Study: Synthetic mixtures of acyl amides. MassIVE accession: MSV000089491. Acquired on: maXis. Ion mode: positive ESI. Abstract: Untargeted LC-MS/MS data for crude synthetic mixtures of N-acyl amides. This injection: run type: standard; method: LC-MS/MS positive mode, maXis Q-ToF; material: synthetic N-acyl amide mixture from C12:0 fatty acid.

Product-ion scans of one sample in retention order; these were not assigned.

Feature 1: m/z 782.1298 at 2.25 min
[144.0810,100]
[145.0853,9]
[161.1071,19]
[622.0276,21]

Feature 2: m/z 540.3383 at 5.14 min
[116.0715,7]
[130.0992,11]
[158.0921,10]
[175.1194,100]
[207.0936,5]
[237.1056,6]
[476.3203,6]
[504.3226,5]
[522.3340,5]
[540.3418,11]

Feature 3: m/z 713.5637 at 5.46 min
[181.0863,6]
[254.2478,10]
[271.2765,41]
[315.2643,58]
[316.2668,14]
[357.2889,100]
[358.2877,29]
[379.2707,6]
[401.2506,25]
[441.2128,6]

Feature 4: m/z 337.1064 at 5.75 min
[85.0765,25]
[109.1033,16]
[183.1749,12]
[200.2046,35]
[254.2498,100]
[277.1389,11]

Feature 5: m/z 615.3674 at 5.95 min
[126.0225,100]
[183.1749,13]
[308.1907,28]
[309.1926,5]

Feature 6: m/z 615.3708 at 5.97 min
[126.0222,100]
[128.0195,5]
[183.1745,12]
[308.1895,32]
[309.1916,5]

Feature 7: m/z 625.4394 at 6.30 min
[324.2157,100]
[325.2188,16]
[393.9720,6]
[477.9913,6]
[540.0075,14]
[558.0203,6]
[622.0286,100]
[623.0345,33]

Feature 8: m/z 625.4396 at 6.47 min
[142.0478,10]
[306.2010,4]
[324.2155,100]
[325.2182,17]
[477.9899,5]
[540.0031,11]
[622.0288,63]
[623.0332,18]

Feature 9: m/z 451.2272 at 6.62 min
[181.0428,7]
[195.0350,8]
[206.0282,26]
[210.0226,19]
[223.0533,65]
[224.0555,14]
[252.0331,22]
[269.0603,100]
[270.0634,9]
[271.0545,7]

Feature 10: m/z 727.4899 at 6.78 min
[136.0762,36]
[165.0555,21]
[182.0822,100]
[183.0854,10]
[364.2492,21]
[365.2521,5]

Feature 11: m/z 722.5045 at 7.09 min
[158.0950,5]
[298.2412,5]
[340.2641,6]
[357.2870,100]
[358.2909,16]
[373.2601,4]
[686.4871,11]
[704.4957,15]
[705.5022,6]
[722.5082,50]

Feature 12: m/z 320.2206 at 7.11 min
[138.0543,7]
[320.2212,100]

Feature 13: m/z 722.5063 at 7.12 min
[298.2387,10]
[340.2614,8]
[357.2857,100]
[358.2893,28]
[373.2632,7]
[504.3177,7]
[686.4883,14]
[704.4965,16]
[705.4952,7]
[722.5031,57]

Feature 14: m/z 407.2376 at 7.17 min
[149.0065,15]
[166.0315,5]
[180.0465,4]
[208.0430,100]
[209.0464,14]
[210.0390,6]
[225.0698,50]
[226.0732,5]

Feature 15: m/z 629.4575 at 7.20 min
[104.0545,6]
[116.0708,81]
[117.0741,5]
[150.0597,23]
[252.2343,6]
[284.2239,5]
[295.1182,5]
[298.2391,100]
[299.2433,21]
[332.2267,8]

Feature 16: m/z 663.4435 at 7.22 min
[104.0534,19]
[133.0323,15]
[150.0588,100]
[151.0620,7]
[152.0542,4]
[183.1756,6]
[284.2231,21]
[332.2263,23]
[333.2271,5]

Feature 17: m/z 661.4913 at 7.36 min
[137.0561,4]
[320.2590,12]
[342.2419,100]
[343.2449,20]

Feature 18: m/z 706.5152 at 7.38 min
[121.0653,29]
[138.0911,42]
[159.0910,42]
[188.0710,85]
[189.0736,16]
[205.0985,65]
[320.2592,100]
[321.2608,21]
[387.2659,18]
[409.2500,14]

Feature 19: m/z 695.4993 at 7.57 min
[120.0812,42]
[121.0841,4]
[166.0870,100]
[167.0902,10]
[348.2543,16]

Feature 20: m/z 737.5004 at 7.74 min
[113.0579,6]
[197.0800,8]
[233.1191,6]
[293.1371,6]
[357.2904,42]
[358.2903,10]
[379.1717,6]
[385.1857,6]
[431.2130,7]
[737.5013,100]

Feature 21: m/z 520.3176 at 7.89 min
[204.0650,31]
[288.1118,17]
[289.0979,100]
[290.1049,27]
[306.1020,39]
[321.1263,40]
[403.2589,14]
[488.2925,30]
[517.3707,30]
[518.3727,20]

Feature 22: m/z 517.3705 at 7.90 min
[204.0667,12]
[237.1096,6]
[288.1108,5]
[289.0971,29]
[290.1018,5]
[306.1013,8]
[321.1281,11]
[403.2562,7]
[488.2871,8]
[517.3730,100]

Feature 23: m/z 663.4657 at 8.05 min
[123.0432,3]
[123.0797,2]
[181.0874,2]
[237.1105,1]
[295.1488,2]
[309.1878,2]
[433.2609,2]
[663.4662,100]

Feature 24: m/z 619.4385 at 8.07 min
[289.9423,2]
[393.9743,6]
[413.9745,2]
[415.9753,3]
[455.9985,4]
[477.9898,5]
[540.0051,16]
[541.0070,2]
[558.0114,5]
[619.4393,100]

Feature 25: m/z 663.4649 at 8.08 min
[123.0406,1]
[163.0698,1]
[663.4662,100]

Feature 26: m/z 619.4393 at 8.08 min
[331.9545,1]
[393.9699,2]
[413.9785,2]
[455.9865,3]
[475.9900,1]
[477.9916,4]
[478.9938,1]
[540.0065,12]
[558.0145,4]
[619.4395,100]

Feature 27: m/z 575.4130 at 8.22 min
[122.0274,2]
[151.9845,2]
[181.0869,2]
[238.1837,2]
[241.0334,3]
[288.1640,14]
[290.1805,2]
[323.1436,2]
[573.3038,2]
[575.4136,100]

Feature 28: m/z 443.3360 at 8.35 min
[97.0661,3]
[123.0432,3]
[135.0839,3]
[181.0878,3]
[195.0999,3]
[209.0799,2]
[253.1462,2]
[255.1209,3]
[441.2203,3]
[443.3346,100]

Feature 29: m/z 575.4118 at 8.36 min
[97.0678,3]
[197.0881,3]
[222.1236,3]
[575.4131,100]

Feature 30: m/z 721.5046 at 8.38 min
[123.0420,7]
[137.0588,3]
[177.0904,3]
[237.1089,4]
[251.1288,3]
[271.1121,2]
[323.1493,2]
[351.2156,2]
[423.2009,3]
[721.5066,100]

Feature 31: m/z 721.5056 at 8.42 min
[181.0826,3]
[197.0785,2]
[225.0739,2]
[267.1241,4]
[292.1863,3]
[295.1556,3]
[342.2048,2]
[404.2059,3]
[434.1578,4]
[721.5048,100]

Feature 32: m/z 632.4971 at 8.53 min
[123.0435,7]
[181.0877,8]
[197.0801,10]
[237.1119,8]
[329.1568,6]
[404.3242,21]
[405.3086,6]
[406.3260,6]
[450.3286,6]
[632.4982,100]

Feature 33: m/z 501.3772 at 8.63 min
[123.0412,3]
[123.0827,3]
[144.0845,3]
[181.0905,2]
[183.0670,4]
[197.0767,2]
[409.2275,2]
[501.3768,100]

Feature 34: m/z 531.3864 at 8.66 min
[123.0417,3]
[124.0458,3]
[137.0543,3]
[149.0968,4]
[193.0855,3]
[197.0813,5]
[251.0860,3]
[291.2378,3]
[529.3757,4]
[531.3861,100]

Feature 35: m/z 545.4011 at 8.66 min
[123.0426,3]
[123.0802,6]
[179.0716,5]
[181.0839,4]
[209.0768,7]
[343.1700,4]
[357.1575,3]
[543.2429,4]
[543.3795,5]
[545.4024,100]

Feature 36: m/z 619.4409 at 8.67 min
[351.9654,7]
[393.9693,16]
[455.9874,15]
[457.9850,7]
[475.9946,20]
[477.9875,19]
[540.0066,72]
[558.0194,24]
[617.4339,9]
[619.4384,100]

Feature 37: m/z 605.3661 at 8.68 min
[122.0275,21]
[151.9845,11]
[178.0001,13]
[183.1760,9]
[241.0329,30]
[252.1967,12]
[302.1797,100]
[303.1825,18]
[304.1942,23]
[423.1990,26]

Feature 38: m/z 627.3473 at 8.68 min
[123.0422,3]
[292.1887,9]
[324.1609,7]
[326.1747,5]
[358.1483,21]
[400.1621,4]
[445.1807,28]
[446.1833,7]
[447.1830,3]
[627.3477,100]

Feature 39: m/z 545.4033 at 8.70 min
[139.0748,5]
[173.0206,3]
[197.1161,5]
[271.1183,4]
[543.3204,4]
[545.4028,100]

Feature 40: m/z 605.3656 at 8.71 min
[122.0275,27]
[151.9837,11]
[177.9997,15]
[183.1757,10]
[241.0325,33]
[252.1964,12]
[302.1799,100]
[303.1826,18]
[304.1933,24]
[423.1999,17]

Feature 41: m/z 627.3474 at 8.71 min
[123.0424,7]
[263.0151,7]
[292.1884,17]
[293.1882,8]
[324.1596,9]
[326.1747,10]
[358.1477,39]
[445.1799,55]
[446.1890,8]
[627.3483,100]

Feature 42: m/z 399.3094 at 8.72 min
[95.0847,5]
[97.0656,7]
[197.0825,6]
[209.0825,5]
[399.3093,100]

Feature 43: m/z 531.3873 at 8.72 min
[123.0453,5]
[137.0544,3]
[197.0803,3]
[209.0771,6]
[255.1240,3]
[267.1211,4]
[269.1398,3]
[363.1765,3]
[529.3848,7]
[531.3888,100]

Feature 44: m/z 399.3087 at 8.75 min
[121.0620,6]
[123.0401,10]
[139.0761,6]
[144.0817,12]
[153.0547,8]
[197.0840,6]
[207.0990,6]
[253.1408,6]
[339.1425,6]
[399.3085,100]

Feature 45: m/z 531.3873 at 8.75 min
[123.0424,7]
[407.2268,4]
[529.3729,6]
[531.3855,100]

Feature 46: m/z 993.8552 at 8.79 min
[115.0875,7]
[252.2334,16]
[297.2550,24]
[298.2540,5]
[315.2658,78]
[316.2687,15]
[479.4221,10]
[497.4325,100]
[498.4359,32]
[499.4393,5]

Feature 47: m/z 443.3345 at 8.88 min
[121.0640,4]
[123.0419,7]
[137.0547,3]
[163.0702,4]
[197.0769,3]
[209.0833,3]
[211.0761,3]
[237.1120,3]
[311.1483,3]
[443.3358,100]

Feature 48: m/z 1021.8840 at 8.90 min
[84.0813,7]
[266.2485,34]
[267.2524,7]
[283.2754,4]
[329.2803,57]
[330.2837,12]
[493.4362,13]
[511.4469,100]
[512.4505,32]
[513.4532,5]

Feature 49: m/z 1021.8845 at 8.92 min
[84.0812,16]
[266.2471,47]
[329.2812,97]
[330.2845,24]
[493.4341,20]
[511.4462,100]
[512.4493,39]
[513.4520,5]
[533.4270,8]
[555.4093,5]

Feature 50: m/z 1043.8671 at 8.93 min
[181.0855,4]
[267.1200,6]
[311.1189,5]
[533.3552,6]
[533.4291,100]
[534.4314,34]
[535.4419,11]
[556.4008,4]

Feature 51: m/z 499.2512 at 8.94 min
[115.0864,72]
[116.0740,45]
[123.0438,52]
[123.0820,43]
[181.0874,64]
[193.0887,65]
[211.0971,40]
[237.1087,47]
[309.1696,40]
[315.2639,100]

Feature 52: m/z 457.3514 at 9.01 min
[123.0424,16]
[137.0578,8]
[149.0584,4]
[177.0910,4]
[209.0828,5]
[211.0946,6]
[237.1097,7]
[369.1912,4]
[455.2194,6]
[457.3511,100]

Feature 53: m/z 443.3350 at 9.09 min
[97.0652,3]
[123.0409,4]
[123.0838,4]
[137.0568,4]
[139.0744,3]
[163.0751,3]
[181.0837,6]
[295.1555,5]
[441.3200,13]
[443.3351,100]

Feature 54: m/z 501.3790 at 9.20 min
[109.0648,3]
[123.0434,9]
[135.0776,4]
[181.0860,7]
[197.0796,6]
[209.0788,3]
[313.1657,3]
[499.3610,10]
[501.3780,100]

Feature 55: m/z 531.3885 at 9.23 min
[123.0440,5]
[137.0589,5]
[179.1045,3]
[193.0831,3]
[195.0991,3]
[197.0779,3]
[473.3987,2]
[475.4279,3]
[529.4104,11]
[531.3876,100]

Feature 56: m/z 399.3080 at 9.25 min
[121.0644,7]
[123.0437,18]
[193.0857,8]
[194.0902,7]
[209.0809,9]
[235.1313,5]
[399.3086,100]

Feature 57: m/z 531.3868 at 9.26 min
[123.0453,2]
[197.0803,3]
[237.1114,2]
[239.0892,2]
[251.1284,3]
[279.1208,2]
[283.1171,2]
[473.3946,4]
[529.4147,12]
[531.3859,100]

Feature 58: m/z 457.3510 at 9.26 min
[123.0431,11]
[137.0601,5]
[162.0967,3]
[177.0897,5]
[193.0844,4]
[254.2521,7]
[255.2520,9]
[272.2771,9]
[455.3380,10]
[457.3507,100]

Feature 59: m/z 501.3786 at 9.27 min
[123.0415,7]
[177.0882,4]
[179.1040,4]
[181.0824,5]
[195.0984,4]
[223.0948,4]
[251.1267,5]
[445.3695,6]
[499.3638,7]
[501.3772,100]

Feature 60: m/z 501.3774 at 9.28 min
[123.0406,4]
[181.0825,8]
[209.0770,4]
[239.0948,3]
[239.1258,5]
[254.2505,3]
[307.1521,3]
[369.1497,3]
[499.3684,3]
[501.3759,100]

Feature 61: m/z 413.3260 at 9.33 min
[123.0411,8]
[209.0841,8]
[210.0835,5]
[223.0927,8]
[255.1241,7]
[283.1104,6]
[323.1855,7]
[411.3049,6]
[413.3248,100]

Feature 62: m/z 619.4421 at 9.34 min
[125.9941,6]
[455.9851,11]
[475.9962,7]
[477.9875,22]
[540.0037,57]
[558.0111,14]
[617.3683,7]
[617.4302,6]
[617.4804,8]
[619.4409,100]

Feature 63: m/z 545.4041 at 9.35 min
[123.0424,6]
[137.0585,4]
[195.0969,5]
[197.0786,4]
[255.1207,5]
[267.1216,4]
[487.3749,4]
[543.3648,7]
[543.4349,4]
[545.4031,100]

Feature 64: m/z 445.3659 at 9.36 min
[123.0427,6]
[195.0998,5]
[443.3358,100]
[445.3652,60]

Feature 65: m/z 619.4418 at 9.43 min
[393.9670,8]
[415.9659,5]
[455.9867,11]
[475.9935,5]
[477.9911,17]
[540.0059,32]
[558.0143,13]
[617.4390,5]
[617.4818,7]
[619.4390,100]

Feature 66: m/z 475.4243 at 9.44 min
[107.0878,3]
[123.0414,5]
[179.0677,3]
[181.0821,3]
[279.1198,2]
[417.2245,2]
[473.2933,3]
[473.3467,49]
[473.3997,5]
[475.4230,100]

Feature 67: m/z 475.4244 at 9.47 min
[123.0419,9]
[181.0833,4]
[195.1016,4]
[197.0776,5]
[473.3432,100]
[473.4011,8]
[475.4222,99]

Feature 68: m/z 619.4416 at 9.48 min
[123.0424,8]
[415.9679,7]
[455.9904,7]
[475.9915,7]
[477.9887,15]
[540.0058,44]
[541.0076,8]
[558.0193,13]
[617.4666,7]
[619.4404,100]

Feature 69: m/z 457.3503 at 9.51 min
[123.0433,12]
[137.0585,8]
[165.0550,5]
[183.0639,6]
[197.0810,7]
[209.0818,5]
[254.2470,4]
[267.1204,6]
[325.1662,4]
[457.3505,100]

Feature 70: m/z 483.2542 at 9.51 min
[123.0415,79]
[137.0580,62]
[177.0885,64]
[181.0807,71]
[191.0695,44]
[195.1017,82]
[237.1126,100]
[277.1439,48]
[481.2150,46]
[483.2556,86]

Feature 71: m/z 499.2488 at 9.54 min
[123.0419,100]
[137.0589,26]
[193.0871,39]
[197.0769,44]
[209.0823,33]
[235.1318,27]
[237.1083,65]
[253.1086,25]
[265.1092,27]
[311.1471,28]

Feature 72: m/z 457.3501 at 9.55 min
[123.0409,10]
[137.0544,3]
[205.0872,4]
[237.1113,5]
[253.1062,3]
[255.1240,3]
[255.2563,3]
[281.1375,3]
[455.2192,3]
[457.3494,100]

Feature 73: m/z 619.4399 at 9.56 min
[123.0420,6]
[197.0802,6]
[393.9705,10]
[455.9895,6]
[475.9912,8]
[477.9873,11]
[540.0081,37]
[558.0139,13]
[617.4674,5]
[619.4383,100]

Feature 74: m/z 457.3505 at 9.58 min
[123.0419,10]
[137.0573,6]
[179.0670,4]
[193.0831,3]
[195.1006,4]
[253.1017,3]
[255.1213,5]
[295.1499,3]
[455.3276,4]
[457.3510,100]

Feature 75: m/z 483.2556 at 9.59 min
[123.0411,94]
[181.0839,77]
[193.0845,75]
[195.1019,71]
[209.0784,94]
[237.1151,80]
[251.1254,58]
[293.1385,56]
[295.1566,66]
[481.2558,100]

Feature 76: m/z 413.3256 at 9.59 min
[121.0631,5]
[123.0410,14]
[179.1047,4]
[181.0818,4]
[183.0656,4]
[209.0772,13]
[223.0924,8]
[301.1421,5]
[411.2012,5]
[413.3266,100]

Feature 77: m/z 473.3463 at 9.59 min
[123.0427,9]
[137.0567,6]
[197.0790,5]
[209.0790,3]
[211.0949,5]
[267.1164,5]
[283.1140,3]
[471.2600,3]
[471.2885,4]
[473.3442,100]

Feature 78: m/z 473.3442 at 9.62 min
[123.0420,4]
[177.0892,4]
[195.1000,4]
[209.0790,9]
[255.1237,6]
[415.2504,4]
[417.3715,7]
[418.3726,3]
[470.3580,10]
[473.3457,100]

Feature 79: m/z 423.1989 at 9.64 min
[121.0624,59]
[123.0411,74]
[137.0556,68]
[163.0752,63]
[209.0770,90]
[251.1273,63]
[295.1508,100]
[421.1864,66]
[421.2186,87]
[423.2036,73]

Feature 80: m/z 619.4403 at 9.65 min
[181.0865,5]
[197.0791,4]
[393.9695,7]
[455.9901,4]
[475.9894,5]
[477.9894,10]
[540.0043,37]
[558.0193,8]
[617.4819,6]
[619.4386,100]

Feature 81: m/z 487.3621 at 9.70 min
[123.0427,3]
[209.0794,3]
[211.0964,2]
[237.1115,2]
[296.1574,2]
[429.2673,2]
[484.2615,1]
[485.2715,3]
[485.3462,3]
[487.3617,100]

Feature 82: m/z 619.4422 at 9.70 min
[123.0410,5]
[181.0843,4]
[197.0786,5]
[331.9512,4]
[475.9901,6]
[477.9874,8]
[540.0044,26]
[558.0150,6]
[617.4826,6]
[619.4404,100]

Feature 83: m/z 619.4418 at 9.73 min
[123.0416,7]
[181.0863,5]
[475.9952,6]
[477.9911,9]
[540.0049,23]
[558.0229,5]
[616.4596,5]
[617.4398,7]
[617.4863,6]
[619.4387,100]

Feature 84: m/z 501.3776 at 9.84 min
[123.0434,10]
[137.0586,4]
[181.0835,6]
[195.1001,4]
[197.0804,3]
[209.0800,5]
[237.1145,5]
[369.1874,4]
[499.3643,3]
[501.3782,100]

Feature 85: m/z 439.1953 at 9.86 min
[123.0438,78]
[163.0761,60]
[165.0869,42]
[181.0823,46]
[193.0843,49]
[209.0797,100]
[237.1111,58]
[251.1268,42]
[295.1565,47]
[437.2175,42]

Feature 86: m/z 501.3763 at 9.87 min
[123.0434,5]
[137.0582,3]
[181.0836,4]
[195.1004,3]
[197.0805,4]
[237.1098,3]
[255.1215,3]
[295.1508,2]
[499.2482,2]
[501.3765,100]

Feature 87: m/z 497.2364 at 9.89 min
[123.0423,70]
[137.0600,58]
[181.0849,61]
[193.0817,40]
[195.0977,44]
[237.1125,47]
[253.1398,40]
[494.5681,100]
[495.2564,50]
[495.5688,66]

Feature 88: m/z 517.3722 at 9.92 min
[123.0422,9]
[137.0580,3]
[197.0788,3]
[237.1157,2]
[255.1209,4]
[271.1151,2]
[515.3295,2]
[515.3989,4]
[515.4438,12]
[517.3724,100]

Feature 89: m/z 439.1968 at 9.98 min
[295.1527,86]
[311.1475,73]
[323.1477,53]
[327.1427,51]
[338.3429,100]
[367.1736,77]
[383.1682,64]
[385.1837,54]
[399.3088,51]
[425.2138,64]

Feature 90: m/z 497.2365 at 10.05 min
[123.0433,95]
[165.0542,71]
[181.0858,100]
[193.0842,68]
[209.0786,54]
[223.0943,59]
[237.1105,56]
[251.1251,68]
[494.5656,59]
[495.2639,65]

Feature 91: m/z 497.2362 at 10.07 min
[123.0421,100]
[137.0562,54]
[181.0845,99]
[253.1033,50]
[267.1198,49]
[293.1357,44]
[295.1488,44]
[494.5616,59]
[495.5688,51]
[497.2353,62]

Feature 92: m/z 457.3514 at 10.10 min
[123.0423,5]
[137.0573,3]
[179.1070,3]
[181.0836,4]
[193.0873,4]
[197.0807,3]
[251.1226,3]
[253.1082,3]
[325.1611,3]
[457.3505,100]

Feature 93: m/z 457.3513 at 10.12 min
[123.0418,9]
[137.0555,5]
[181.0820,4]
[195.0978,3]
[197.0808,6]
[209.0789,5]
[235.1344,3]
[237.1093,4]
[255.1212,3]
[457.3512,100]

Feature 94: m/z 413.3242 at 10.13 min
[123.0421,10]
[181.0866,4]
[209.0821,8]
[223.0956,3]
[225.0719,3]
[239.0905,3]
[255.1189,3]
[323.1475,3]
[411.1996,5]
[413.3248,100]

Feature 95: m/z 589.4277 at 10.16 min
[123.0425,3]
[137.0568,5]
[195.0991,4]
[197.0808,4]
[297.1306,3]
[329.1563,3]
[529.4597,4]
[586.4857,3]
[587.5018,15]
[589.4290,100]

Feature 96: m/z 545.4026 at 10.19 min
[123.0414,4]
[137.0588,2]
[179.0684,2]
[195.0993,2]
[197.0795,4]
[211.0924,2]
[283.1148,2]
[543.2750,2]
[543.4367,8]
[545.4028,100]

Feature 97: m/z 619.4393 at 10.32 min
[123.0440,4]
[137.0569,3]
[197.0790,3]
[329.1598,3]
[477.9886,4]
[540.0060,11]
[617.3852,4]
[617.4399,4]
[617.5010,5]
[619.4401,100]

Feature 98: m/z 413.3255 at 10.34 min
[123.0430,4]
[137.0593,4]
[179.0683,4]
[181.0837,5]
[197.0818,4]
[209.0800,11]
[221.1159,4]
[223.0948,4]
[237.1122,4]
[413.3240,100]

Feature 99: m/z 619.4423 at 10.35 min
[109.1011,3]
[123.0428,4]
[179.1084,4]
[181.0823,4]
[193.0858,3]
[477.9924,3]
[540.0055,9]
[617.4248,5]
[617.5139,3]
[619.4399,100]

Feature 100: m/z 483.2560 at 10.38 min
[123.0431,54]
[181.0858,71]
[193.0837,37]
[209.0811,64]
[221.1130,47]
[223.0940,47]
[237.1106,100]
[293.1385,33]
[481.2787,45]
[483.2531,35]

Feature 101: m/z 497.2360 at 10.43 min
[121.0606,69]
[123.0418,96]
[137.0574,100]
[177.0902,58]
[179.0694,94]
[179.1069,67]
[193.0834,80]
[195.0978,59]
[235.0962,80]
[235.1278,60]

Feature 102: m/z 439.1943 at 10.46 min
[123.0415,73]
[137.0568,48]
[177.0906,56]
[193.0865,43]
[209.0801,100]
[223.0940,47]
[251.0918,51]
[251.1237,51]
[437.2161,66]
[439.1913,48]

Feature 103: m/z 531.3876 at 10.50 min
[123.0422,2]
[529.4603,45]
[531.3874,100]

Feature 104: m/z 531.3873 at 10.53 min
[123.0427,2]
[137.0575,2]
[181.0851,2]
[209.0779,2]
[237.1102,2]
[309.1643,1]
[528.4506,1]
[529.3737,2]
[529.4576,18]
[531.3874,100]

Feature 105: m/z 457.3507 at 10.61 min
[121.0643,3]
[123.0417,4]
[137.0578,4]
[181.0844,5]
[193.0869,5]
[197.0781,3]
[209.0793,6]
[237.1088,3]
[455.3363,3]
[457.3517,100]

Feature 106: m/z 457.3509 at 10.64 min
[123.0426,6]
[137.0582,2]
[181.0855,2]
[183.0647,3]
[195.1011,2]
[197.0814,4]
[209.0755,4]
[255.1233,2]
[295.1508,2]
[457.3510,100]

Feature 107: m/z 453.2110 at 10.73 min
[121.0629,39]
[123.0417,67]
[163.0737,38]
[181.0862,41]
[191.1027,42]
[193.0822,54]
[209.0787,100]
[223.0946,42]
[249.1131,38]
[451.2286,43]

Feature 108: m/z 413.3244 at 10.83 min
[123.0425,7]
[137.0541,3]
[179.1041,3]
[181.0849,4]
[195.1025,3]
[209.0795,5]
[223.0948,4]
[411.1996,3]
[411.2372,4]
[413.3245,100]

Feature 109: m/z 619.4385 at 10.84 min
[123.0423,3]
[137.0593,2]
[181.0834,2]
[193.0828,2]
[329.1544,2]
[539.9999,3]
[616.5319,3]
[617.4360,3]
[617.5463,2]
[619.4381,100]

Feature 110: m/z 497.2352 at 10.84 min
[123.0419,100]
[137.0572,66]
[181.0859,68]
[195.0995,58]
[209.0798,52]
[237.1112,64]
[251.1263,40]
[253.1066,47]
[267.1197,44]
[293.1385,53]

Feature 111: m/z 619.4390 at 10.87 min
[123.0409,3]
[181.0836,2]
[193.0852,2]
[195.1006,2]
[209.0774,3]
[281.1386,2]
[329.1594,3]
[540.0060,2]
[617.4263,4]
[619.4385,100]

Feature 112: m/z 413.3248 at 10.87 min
[123.0404,3]
[181.0847,4]
[195.1006,4]
[197.0834,4]
[209.0787,4]
[221.1145,7]
[237.1092,4]
[255.1231,4]
[411.1954,3]
[413.3232,100]

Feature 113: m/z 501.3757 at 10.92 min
[123.0422,6]
[137.0591,3]
[139.0737,2]
[181.0838,4]
[193.0837,2]
[195.1003,2]
[197.0801,2]
[237.1071,3]
[499.3570,2]
[501.3753,100]

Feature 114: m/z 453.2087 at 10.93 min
[123.0412,100]
[163.0739,46]
[179.0692,53]
[193.0838,47]
[209.0786,85]
[221.1134,38]
[223.0968,42]
[237.1067,48]
[279.1190,38]
[451.2300,52]

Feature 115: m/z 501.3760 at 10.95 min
[123.0423,6]
[137.0576,2]
[179.0700,4]
[193.0863,2]
[197.0767,2]
[209.0809,2]
[237.1082,5]
[295.1498,2]
[499.3672,2]
[501.3765,100]

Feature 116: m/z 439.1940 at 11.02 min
[123.0432,100]
[137.0576,77]
[163.0743,67]
[193.0833,62]
[197.0804,71]
[209.0802,88]
[237.1064,66]
[239.0879,57]
[251.1282,73]
[437.2357,86]

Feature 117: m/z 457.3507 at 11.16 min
[123.0422,6]
[137.0587,4]
[181.0868,3]
[183.0633,2]
[197.0789,3]
[209.0813,4]
[237.1088,2]
[253.1019,3]
[455.3255,2]
[457.3504,100]

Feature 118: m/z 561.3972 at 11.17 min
[123.0426,5]
[179.0659,2]
[181.0875,2]
[209.0778,3]
[249.1124,2]
[333.1720,2]
[559.3192,3]
[559.3819,6]
[559.4399,3]
[561.3981,100]
